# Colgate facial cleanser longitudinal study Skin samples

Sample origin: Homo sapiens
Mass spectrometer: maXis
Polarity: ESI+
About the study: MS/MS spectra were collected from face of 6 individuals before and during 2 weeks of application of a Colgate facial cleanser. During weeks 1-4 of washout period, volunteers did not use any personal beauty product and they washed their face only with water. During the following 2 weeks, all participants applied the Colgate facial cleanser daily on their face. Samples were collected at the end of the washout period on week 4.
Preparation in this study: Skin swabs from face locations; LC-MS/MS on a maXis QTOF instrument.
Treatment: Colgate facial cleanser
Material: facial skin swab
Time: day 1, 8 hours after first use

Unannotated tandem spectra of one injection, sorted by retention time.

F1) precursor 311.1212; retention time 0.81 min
97.1006 <28> / 156.0744 <19> / 165.0529 <74> / 177.1035 <20> / 179.1412 <30> / 182.0830 <100> / 183.0974 <24> / 195.0720 <23> / 202.0890 <43> / 220.0962 <23> / 248.0971 <28> / 266.1424 <30> / 269.2498 <26> / 275.0876 <24> / 289.2705 <21> / 294.0881 <33> / 308.1333 <39> / 309.1313 <24>

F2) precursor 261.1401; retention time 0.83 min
87.0963 <12> / 93.0727 <16> / 129.0524 <15> / 132.0983 <47> / 159.0906 <3> / 169.0319 <9> / 170.1129 <7> / 189.1244 <8> / 197.1315 <52> / 198.1057 <14> / 221.0696 <12> / 242.1314 <20> / 242.1556 <15> / 243.1255 <34> / 243.9743 <7> / 245.0915 <6> / 245.1296 <10> / 261.1419 <100>

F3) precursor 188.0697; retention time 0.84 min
118.0573 <10> / 128.9801 <9> / 132.1002 <12> / 143.0597 <5> / 143.1170 <23> / 144.0748 <6> / 146.0546 <19> / 147.0702 <12> / 161.1289 <7> / 163.9332 <8> / 169.0946 <6> / 171.1050 <8> / 181.9536 <8> / 188.0670 <100>

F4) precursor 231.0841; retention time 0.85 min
86.0942 <9> / 111.0560 <5> / 144.1040 <9> / 166.1262 <3> / 168.1411 <6> / 175.0820 <5> / 187.1499 <11> / 208.9911 <4> / 213.1595 <6> / 226.9682 <4> / 231.0827 <100>

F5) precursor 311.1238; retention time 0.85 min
81.0655 <18> / 108.0898 <19> / 165.0555 <20> / 166.0488 <19> / 166.0803 <20> / 182.0770 <47> / 188.0705 <16> / 202.0848 <15> / 209.1476 <21> / 210.9951 <21> / 217.1461 <16> / 231.0740 <30> / 236.1019 <18> / 248.0851 <23> / 294.0917 <28> / 303.1965 <20> / 309.1594 <17> / 311.1259 <100>

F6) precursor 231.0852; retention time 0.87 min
142.0342 <7> / 197.0873 <5> / 214.1140 <4> / 215.1393 <9> / 231.0840 <100>

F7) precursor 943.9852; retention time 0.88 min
278.9951 <7> / 283.0231 <3> / 366.0975 <5> / 398.8292 <6> / 413.1360 <3> / 538.9890 <3> / 572.0081 <4> / 604.0037 <9> / 604.7483 <3> / 617.2463 <2> / 639.4430 <3> / 677.9597 <3> / 734.9802 <3> / 757.1942 <3> / 787.9852 <4> / 788.1813 <3> / 829.0693 <4> / 943.9869 <100>

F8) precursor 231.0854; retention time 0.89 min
117.0791 <5> / 117.0860 <6> / 173.0956 <7> / 184.1228 <6> / 189.0173 <8> / 211.9364 <5> / 229.1539 <7> / 231.0821 <100>

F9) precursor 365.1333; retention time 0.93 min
156.0777 <12> / 187.0795 <11> / 188.0784 <16> / 196.0908 <15> / 205.0730 <13> / 205.0989 <27> / 209.0887 <16> / 225.0815 <14> / 233.0882 <17> / 304.1577 <11> / 326.0047 <11> / 330.1155 <11> / 340.1678 <14> / 342.1623 <9> / 348.1530 <9> / 363.1558 <17> / 363.1853 <15> / 365.1300 <100>

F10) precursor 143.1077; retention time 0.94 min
85.0617 <5> / 107.0839 <7> / 113.9726 <21> / 114.0561 <7> / 125.0944 <33> / 143.1040 <100>

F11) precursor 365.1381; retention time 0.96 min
145.9900 <9> / 170.0478 <13> / 188.0700 <41> / 211.0565 <7> / 221.0747 <13> / 253.1176 <13> / 262.1230 <9> / 262.1907 <13> / 304.2858 <9> / 315.1843 <15> / 321.1136 <9> / 324.1645 <12> / 331.1861 <15> / 340.1108 <14> / 341.1902 <10> / 345.0531 <7> / 363.1730 <49> / 365.1393 <100>

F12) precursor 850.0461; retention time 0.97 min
175.9960 <11> / 236.9464 <7> / 245.9435 <7> / 254.9378 <10> / 290.1155 <6> / 340.9377 <8> / 451.9565 <11> / 472.9543 <8> / 483.1100 <7> / 563.9711 <7> / 642.0533 <7> / 655.9881 <11> / 675.9888 <17> / 808.0055 <100> / 809.0013 <19> / 809.0380 <24> / 841.1291 <8> / 850.0522 <35>

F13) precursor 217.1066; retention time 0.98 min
81.0356 <19> / 96.0508 <3> / 129.0878 <10> / 154.9904 <7> / 155.0663 <19> / 155.1510 <15> / 173.0746 <10> / 176.1029 <10> / 183.0970 <10> / 183.1477 <15> / 192.9988 <12> / 198.1186 <10> / 217.1031 <100>

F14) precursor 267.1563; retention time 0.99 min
99.0433 <8> / 109.0581 <10> / 171.1437 <9> / 195.1245 <9> / 203.1438 <6> / 207.1352 <6> / 220.9402 <8> / 222.1214 <8> / 223.2045 <2> / 227.0918 <11> / 238.9983 <6> / 240.0212 <8> / 249.0913 <6> / 265.1393 <18> / 267.1539 <100>

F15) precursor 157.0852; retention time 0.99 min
110.1015 <5> / 157.0855 <100>

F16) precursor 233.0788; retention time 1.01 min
111.0768 <56> / 163.9325 <48> / 173.0749 <30> / 199.0893 <100> / 231.0741 <48>

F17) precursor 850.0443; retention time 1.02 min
127.0367 <9> / 183.1019 <11> / 228.9098 <7> / 230.9260 <7> / 256.9610 <7> / 280.1641 <6> / 306.9324 <6> / 365.2230 <7> / 430.9424 <7> / 431.9445 <11> / 503.8321 <7> / 593.1371 <7> / 619.4465 <7> / 628.0161 <7> / 675.9788 <8> / 808.0042 <100> / 808.9919 <23> / 850.0529 <49>

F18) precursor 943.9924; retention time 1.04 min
288.8595 <8> / 384.9991 <6> / 414.9630 <10> / 443.4807 <11> / 456.9867 <9> / 491.2103 <10> / 524.0758 <9> / 544.9951 <7> / 626.9865 <7> / 682.1222 <6> / 726.1735 <8> / 787.8201 <6> / 864.0336 <3> / 943.9997 <100>

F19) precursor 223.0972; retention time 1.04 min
97.9711 <19> / 103.0371 <20> / 120.0807 <100> / 121.0522 <34> / 159.9673 <8> / 167.0851 <21> / 189.1290 <22> / 195.9615 <24> / 223.0939 <97>

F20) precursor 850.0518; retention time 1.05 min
173.9919 <19> / 212.9126 <8> / 227.9308 <9> / 243.9304 <9> / 338.9808 <9> / 341.0719 <11> / 387.8815 <9> / 392.9716 <10> / 393.9263 <14> / 466.9530 <10> / 512.0766 <9> / 514.0543 <14> / 602.8631 <13> / 694.0068 <12> / 764.0724 <9> / 807.9959 <100> / 809.0067 <34> / 850.0631 <25>

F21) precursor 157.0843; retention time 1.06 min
76.0404 <16> / 106.9901 <15> / 116.9787 <14> / 152.9997 <5> / 157.0849 <100>

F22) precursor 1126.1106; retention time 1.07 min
132.0867 <5> / 146.0540 <2> / 159.1026 <4> / 188.0694 <59> / 189.0705 <14> / 203.0495 <3> / 205.0967 <100> / 206.0676 <2> / 206.1018 <11> / 277.1554 <3> / 363.2312 <2> / 397.1848 <3> / 613.6857 <3> / 678.9865 <3> / 921.9890 <16> / 922.0752 <14> / 923.0132 <11> / 945.0158 <2>

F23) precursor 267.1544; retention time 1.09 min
139.0722 <30> / 149.1303 <20> / 157.1253 <42> / 162.0963 <43> / 179.1040 <43> / 219.9890 <30> / 248.1031 <31> / 249.1494 <100>

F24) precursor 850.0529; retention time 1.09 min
209.9479 <8> / 238.9630 <7> / 244.9182 <6> / 245.9499 <8> / 247.9293 <9> / 248.9087 <8> / 266.9904 <7> / 299.9278 <14> / 379.0141 <8> / 395.0791 <7> / 541.9486 <6> / 543.9682 <6> / 583.9995 <7> / 675.9719 <9> / 676.9902 <10> / 807.9999 <100> / 809.0040 <29> / 850.0624 <30>

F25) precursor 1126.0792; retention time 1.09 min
188.0704 <32> / 189.0723 <4> / 205.0673 <2> / 205.0976 <100> / 206.1024 <9> / 207.0977 <4> / 922.0094 <24> / 923.0055 <3>

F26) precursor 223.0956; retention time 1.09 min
95.0909 <30> / 113.9591 <25> / 120.0826 <21> / 156.0856 <12> / 159.9677 <16> / 189.1257 <15> / 205.0947 <20> / 216.1588 <18> / 217.0718 <10> / 223.0983 <100>

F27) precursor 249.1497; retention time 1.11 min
155.1051 <66> / 185.1033 <18> / 192.1947 <97> / 194.7851 <74> / 209.0171 <76> / 230.1392 <100>

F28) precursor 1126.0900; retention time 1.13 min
159.0871 <9> / 188.0655 <100> / 189.0732 <12> / 205.0924 <98> / 206.0949 <21> / 207.0727 <7> / 243.0874 <5> / 365.1870 <5> / 544.8404 <5> / 566.9653 <6> / 677.9420 <5> / 789.9188 <5> / 789.9730 <8> / 790.9924 <5> / 922.0271 <26> / 922.9827 <9> / 923.0134 <9> / 945.0507 <6>

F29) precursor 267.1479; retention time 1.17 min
111.0804 <86> / 155.1401 <44> / 174.1372 <39> / 187.0325 <73> / 206.1133 <56> / 233.2222 <31> / 245.1023 <49> / 247.1340 <48> / 249.1538 <100>

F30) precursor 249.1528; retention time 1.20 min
212.1263 <10> / 223.0584 <6> / 249.1513 <100>

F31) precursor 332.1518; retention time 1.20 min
149.0592 <100> / 159.0866 <13> / 171.0626 <13> / 199.1786 <14> / 231.0971 <9> / 251.1262 <10> / 310.9744 <8> / 330.0758 <5>

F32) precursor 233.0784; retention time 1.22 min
87.0917 <55> / 167.0380 <100> / 190.1376 <57> / 192.9497 <68>

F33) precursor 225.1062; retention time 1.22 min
101.0622 <57> / 109.1007 <48> / 143.9610 <64> / 145.8168 <62> / 159.9724 <49> / 160.9855 <60> / 167.0869 <89> / 206.0771 <60> / 207.0650 <100> / 207.1389 <59> / 209.1692 <70>

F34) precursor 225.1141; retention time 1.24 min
95.0811 <12> / 107.0827 <15> / 113.9670 <8> / 114.0877 <12> / 137.1284 <13> / 149.0993 <9> / 161.0956 <9> / 168.0009 <11> / 183.0986 <10> / 184.9923 <13> / 189.1534 <4> / 206.1011 <16> / 207.1359 <11> / 207.1989 <9> / 225.1158 <100>

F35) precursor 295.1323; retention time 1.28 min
104.0652 <18> / 110.1039 <20> / 120.0751 <13> / 132.0632 <21> / 153.1602 <14> / 166.0869 <32> / 183.0999 <15> / 186.0863 <13> / 213.0406 <13> / 237.2231 <17> / 243.0478 <15> / 247.1037 <18> / 252.9705 <15> / 259.1463 <18> / 277.1150 <27> / 278.1068 <16> / 293.1230 <28> / 295.1327 <100>

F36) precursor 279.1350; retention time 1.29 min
99.0526 <16> / 116.0746 <36> / 116.1014 <7> / 120.0757 <12> / 136.0750 <27> / 147.0441 <21> / 149.0311 <18> / 178.1783 <11> / 189.0226 <18> / 205.0915 <16> / 211.9527 <9> / 237.0466 <12> / 237.1267 <17> / 243.2224 <15> / 244.1622 <20> / 260.1340 <15> / 263.2271 <10> / 279.1384 <100>

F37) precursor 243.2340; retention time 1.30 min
93.0699 <18> / 183.1007 <14> / 198.0051 <15> / 207.0710 <16> / 223.2095 <23> / 225.0421 <18> / 225.1140 <8> / 226.1099 <15> / 243.2332 <100>

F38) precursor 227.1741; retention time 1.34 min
95.0783 <59> / 103.0715 <49> / 116.0679 <91> / 139.1174 <70> / 145.9212 <14> / 167.0638 <55> / 173.1410 <40> / 183.1050 <100> / 191.1869 <74> / 193.1102 <57> / 194.1061 <33> / 209.1199 <51> / 209.1436 <51> / 209.1697 <47> / 219.2018 <30>

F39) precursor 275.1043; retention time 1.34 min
95.0378 <77> / 160.1040 <62> / 173.0620 <73> / 179.1153 <57> / 188.0799 <63> / 236.0746 <51> / 239.1028 <67> / 245.2343 <68> / 258.2295 <33> / 259.1215 <100> / 273.0907 <57> / 273.1563 <66>

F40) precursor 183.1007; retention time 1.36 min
97.9639 <12> / 97.9783 <11> / 98.0722 <19> / 113.9695 <28> / 115.9806 <20> / 141.9517 <29> / 147.0886 <18> / 155.0549 <15> / 157.1352 <6> / 159.9726 <100> / 165.0704 <22> / 165.0972 <20> / 166.2159 <4> / 176.0068 <8> / 177.9874 <20>

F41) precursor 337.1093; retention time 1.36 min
165.1492 <91> / 183.0413 <48> / 189.0768 <77> / 205.0753 <87> / 208.0734 <81> / 226.0809 <34> / 231.1982 <59> / 256.9320 <55> / 258.1096 <100> / 260.1234 <66> / 264.8652 <61> / 265.2221 <28> / 297.1301 <86> / 298.1749 <56> / 331.2157 <69> / 335.1931 <87>

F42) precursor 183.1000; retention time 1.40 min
93.0628 <34> / 105.0687 <40> / 111.0856 <36> / 113.9576 <27> / 124.0801 <30> / 125.0535 <26> / 131.9737 <58> / 140.9473 <40> / 141.9695 <31> / 155.1049 <64> / 159.9712 <100> / 165.0786 <34> / 165.1457 <12> / 177.9938 <27>

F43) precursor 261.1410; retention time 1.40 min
86.0890 <40> / 112.0691 <20> / 130.0443 <37> / 132.0961 <100> / 132.1122 <65> / 169.0773 <32> / 183.1042 <21> / 198.1331 <43> / 209.1761 <40> / 225.0567 <26> / 225.1296 <23> / 243.1431 <44> / 243.1657 <24> / 243.2610 <16> / 244.0908 <28> / 244.1205 <50> / 245.1143 <19> / 246.1248 <21>

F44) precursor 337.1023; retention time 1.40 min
97.0752 <83> / 171.9845 <76> / 188.0691 <76> / 262.0670 <23> / 267.1416 <69> / 295.2372 <100> / 313.1532 <51> / 320.0832 <87> / 335.1563 <88>

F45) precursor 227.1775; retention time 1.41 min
86.1035 <52> / 97.0697 <36> / 105.0639 <44> / 111.1148 <53> / 115.0959 <12> / 116.0582 <28> / 116.0705 <35> / 133.1053 <20> / 149.0618 <36> / 166.0933 <12> / 169.0872 <43> / 173.1342 <32> / 183.1119 <74> / 191.1751 <36> / 209.1776 <45> / 211.1061 <100>

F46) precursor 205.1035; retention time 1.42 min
146.0643 <7> / 159.0970 <4> / 188.0769 <100> / 189.0810 <13> / 205.1040 <30>

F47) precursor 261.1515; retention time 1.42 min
86.1009 <10> / 112.1151 <3> / 130.0503 <3> / 132.1057 <35> / 149.1350 <4> / 161.0604 <2> / 165.9263 <2> / 166.0909 <3> / 168.0711 <4> / 176.0714 <6> / 188.0813 <5> / 198.1197 <10> / 215.1491 <3> / 221.0807 <4> / 226.9708 <5> / 243.1406 <7> / 244.1223 <10> / 261.1500 <100>

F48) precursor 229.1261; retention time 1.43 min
116.0739 <35> / 118.0904 <25> / 129.0892 <7> / 133.1080 <7> / 149.0685 <13> / 167.0731 <7> / 183.1173 <60> / 184.1229 <6> / 193.0893 <7> / 193.1641 <9> / 210.1327 <8> / 210.1612 <7> / 211.1177 <7> / 211.1377 <12> / 212.1076 <5> / 219.2305 <4> / 227.0821 <5> / 229.1269 <100>

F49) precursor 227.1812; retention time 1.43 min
105.0366 <100> / 109.1049 <56> / 118.0877 <74> / 121.1030 <48> / 127.1174 <34> / 138.0973 <99> / 149.0600 <21> / 183.1207 <91> / 201.0796 <65> / 209.1902 <63> / 210.2390 <18> / 211.1235 <68> / 219.0554 <40> / 224.1062 <34> / 225.1165 <42>

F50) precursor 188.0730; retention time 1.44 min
95.0936 <18> / 114.9593 <14> / 118.0788 <10> / 119.0759 <14> / 123.0870 <13> / 132.0916 <23> / 144.0709 <15> / 146.0652 <100> / 147.0599 <32> / 159.1178 <18> / 160.0681 <15> / 170.0494 <24> / 170.0676 <31> / 171.0775 <20>

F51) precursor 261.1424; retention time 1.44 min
86.0882 <58> / 86.1055 <59> / 112.0438 <33> / 130.0432 <30> / 132.1033 <100> / 133.1158 <34> / 143.1025 <46> / 144.0753 <29> / 152.1167 <38> / 165.1447 <42> / 198.1308 <53> / 201.0235 <38> / 201.0996 <31> / 215.1542 <42> / 225.1608 <45> / 243.2449 <27> / 244.1300 <69> / 245.1120 <30>

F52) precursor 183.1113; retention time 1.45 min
97.9737 <100> / 114.9703 <24> / 140.0504 <28> / 141.9511 <21> / 158.9796 <36> / 159.9655 <78> / 159.9773 <70> / 160.9644 <32> / 161.9733 <19> / 165.0588 <28> / 165.0902 <7> / 167.0693 <25>

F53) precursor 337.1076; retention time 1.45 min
97.0751 <63> / 110.1211 <52> / 112.1067 <72> / 127.0408 <34> / 183.0987 <100> / 223.1101 <40> / 254.0850 <37> / 263.0753 <47> / 265.0994 <40> / 281.1453 <41> / 285.2042 <43> / 289.2096 <37> / 291.0735 <37> / 311.1718 <47> / 314.1924 <39> / 317.0683 <52> / 335.1887 <49> / 335.2410 <38>

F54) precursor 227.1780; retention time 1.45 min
116.0720 <46> / 117.9577 <16> / 153.0820 <25> / 166.0654 <26> / 167.0826 <25> / 169.0807 <21> / 173.1260 <10> / 183.1182 <100> / 183.1439 <17> / 184.9841 <18> / 207.1334 <22> / 209.1542 <75> / 209.1913 <22> / 211.2487 <6> / 225.1140 <31>

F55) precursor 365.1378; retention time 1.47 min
170.0822 <30> / 183.1108 <70> / 188.0688 <89> / 205.1073 <71> / 227.1664 <47> / 233.0646 <51> / 235.1864 <61> / 244.0970 <76> / 249.1484 <38> / 297.0937 <39> / 307.1454 <76> / 313.9832 <33> / 320.1730 <54> / 322.1017 <29> / 339.1823 <33> / 363.1606 <40> / 363.2029 <100>

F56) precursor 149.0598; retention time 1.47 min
95.0810 <100> / 130.0049 <61>

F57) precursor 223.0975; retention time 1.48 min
97.0251 <80> / 141.9588 <60> / 159.9704 <100> / 168.1076 <15> / 177.0561 <45> / 187.1480 <53> / 207.1026 <89> / 213.0728 <47>

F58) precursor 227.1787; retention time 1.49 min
93.0764 <12> / 96.0518 <9> / 114.0840 <10> / 115.0678 <8> / 117.0938 <7> / 118.0836 <19> / 123.0735 <6> / 127.1148 <8> / 167.0722 <11> / 169.1108 <7> / 181.9623 <7> / 183.1217 <34> / 191.1754 <23> / 203.0612 <8> / 205.0276 <6> / 209.1883 <10> / 211.1114 <7> / 227.1755 <100>

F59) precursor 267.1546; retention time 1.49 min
93.0717 <13> / 95.0818 <12> / 120.0699 <11> / 135.1171 <12> / 151.1013 <12> / 159.0019 <10> / 166.0986 <11> / 181.1673 <12> / 183.1014 <15> / 185.1328 <12> / 207.1073 <23> / 209.1214 <11> / 209.1830 <12> / 223.1089 <13> / 233.1787 <12> / 243.0796 <20> / 244.0389 <12> / 267.1581 <100>

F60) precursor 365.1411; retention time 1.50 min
137.0143 <9> / 159.0982 <10> / 167.0720 <7> / 168.0932 <7> / 186.1183 <12> / 188.0797 <8> / 221.1254 <7> / 233.0806 <6> / 241.0490 <8> / 257.0732 <11> / 257.1092 <8> / 285.1517 <10> / 299.1186 <5> / 299.1895 <6> / 331.1200 <8> / 363.1310 <6> / 363.1823 <9> / 365.1377 <100>

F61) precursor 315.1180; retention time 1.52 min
96.0884 <6> / 97.0973 <6> / 105.0332 <6> / 149.0594 <100> / 151.0660 <11> / 163.1563 <11> / 211.1056 <6> / 239.1703 <9> / 241.1444 <6> / 257.2469 <6> / 263.0993 <6> / 267.0604 <3> / 292.9023 <9> / 299.0799 <8> / 313.1894 <7>

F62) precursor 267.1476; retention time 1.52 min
81.0717 <52> / 109.0969 <47> / 153.0572 <49> / 166.0900 <71> / 183.1028 <59> / 185.1470 <58> / 187.1152 <71> / 207.0585 <35> / 221.0799 <87> / 246.0536 <82> / 249.0892 <100> / 249.1229 <16> / 249.1554 <46> / 250.1417 <56> / 265.1838 <45>

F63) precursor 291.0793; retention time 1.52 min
116.0726 <17> / 123.0423 <36> / 124.0465 <18> / 132.0636 <21> / 139.0396 <100> / 162.0828 <16> / 162.1021 <21> / 165.0561 <67> / 177.0566 <12> / 181.0918 <28> / 182.0829 <21> / 193.1153 <30> / 207.0653 <20> / 253.1300 <24> / 273.0750 <5> / 278.1190 <11> / 289.0864 <19>

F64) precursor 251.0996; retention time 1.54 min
136.0754 <9> / 191.1421 <7> / 209.0805 <10> / 235.1100 <14> / 249.1551 <21> / 249.1832 <7> / 251.1022 <100>

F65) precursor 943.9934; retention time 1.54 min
179.1047 <8> / 317.1363 <7> / 325.1997 <7> / 357.1954 <6> / 383.0860 <8> / 399.1977 <5> / 427.1681 <9> / 460.7363 <5> / 468.9447 <7> / 491.0873 <7> / 623.1559 <5> / 677.9665 <10> / 683.1111 <2> / 715.1771 <6> / 746.8430 <7> / 778.2009 <7> / 781.4205 <4> / 943.9907 <100>

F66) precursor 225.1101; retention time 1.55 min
97.0662 <61> / 98.9919 <48> / 125.0951 <86> / 161.1448 <61> / 181.1547 <57> / 182.9871 <100> / 183.0956 <60> / 207.9812 <55>

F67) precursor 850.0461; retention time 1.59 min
222.9614 <6> / 228.9394 <6> / 236.9577 <8> / 237.0494 <6> / 297.9315 <8> / 339.9513 <6> / 369.9619 <5> / 380.9430 <6> / 412.9450 <7> / 451.9463 <12> / 564.0889 <5> / 622.0922 <6> / 675.9792 <7> / 676.9941 <9> / 677.9871 <7> / 808.0038 <100> / 808.9996 <7> / 850.0419 <62>

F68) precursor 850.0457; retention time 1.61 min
212.9131 <8> / 246.9181 <10> / 247.9346 <9> / 297.9322 <7> / 299.0575 <9> / 329.9680 <8> / 359.9468 <14> / 434.9490 <7> / 441.9912 <7> / 471.9508 <9> / 520.9916 <8> / 523.9470 <7> / 563.9626 <10> / 580.8807 <8> / 675.9880 <22> / 808.0005 <100> / 808.9861 <34> / 850.0503 <56>

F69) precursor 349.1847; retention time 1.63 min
109.0627 <18> / 126.0639 <12> / 139.0387 <15> / 185.0793 <23> / 209.0033 <9> / 223.0961 <11> / 227.0548 <16> / 260.1141 <11> / 266.1458 <10> / 327.1655 <52> / 333.1366 <10> / 344.1714 <11> / 347.2538 <7> / 349.1868 <100>

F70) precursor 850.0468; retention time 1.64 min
176.9977 <9> / 225.9371 <6> / 245.9318 <7> / 268.9208 <8> / 285.0018 <7> / 309.0250 <7> / 359.0090 <6> / 451.9617 <11> / 523.9595 <6> / 543.9706 <6> / 550.8521 <6> / 623.2335 <6> / 655.9811 <11> / 675.9793 <11> / 807.9951 <100> / 809.0208 <12> / 810.0041 <9> / 850.0478 <49>

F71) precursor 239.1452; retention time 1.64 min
89.0605 <23> / 89.0793 <5> / 117.0933 <32> / 139.0756 <24> / 139.1022 <20> / 155.8923 <12> / 163.0674 <21> / 164.0739 <25> / 213.0159 <16> / 217.0730 <28> / 219.0396 <4> / 221.1531 <23> / 221.2196 <22> / 239.1480 <100>

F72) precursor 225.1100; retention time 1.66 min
97.0643 <12> / 124.9957 <10> / 135.1147 <7> / 159.9665 <20> / 161.0912 <5> / 173.1340 <11> / 199.1398 <9> / 209.1566 <11> / 221.0444 <9> / 225.1124 <100>

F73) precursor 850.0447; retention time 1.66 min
243.0490 <8> / 245.9402 <14> / 257.9475 <7> / 297.9364 <10> / 309.9622 <12> / 411.9403 <8> / 441.2315 <8> / 451.9581 <8> / 523.9584 <10> / 524.9338 <8> / 579.0764 <7> / 655.9669 <9> / 675.9908 <20> / 676.9700 <9> / 808.0013 <100> / 809.0085 <18> / 809.9910 <8> / 850.0538 <27>

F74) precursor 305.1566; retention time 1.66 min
89.0672 <11> / 106.0508 <12> / 136.0675 <9> / 138.0626 <15> / 173.1102 <2> / 201.1216 <8> / 249.0397 <7> / 265.2102 <10> / 269.1196 <8> / 287.2023 <6> / 289.1337 <9> / 303.1005 <9> / 303.1552 <9> / 305.1575 <100>
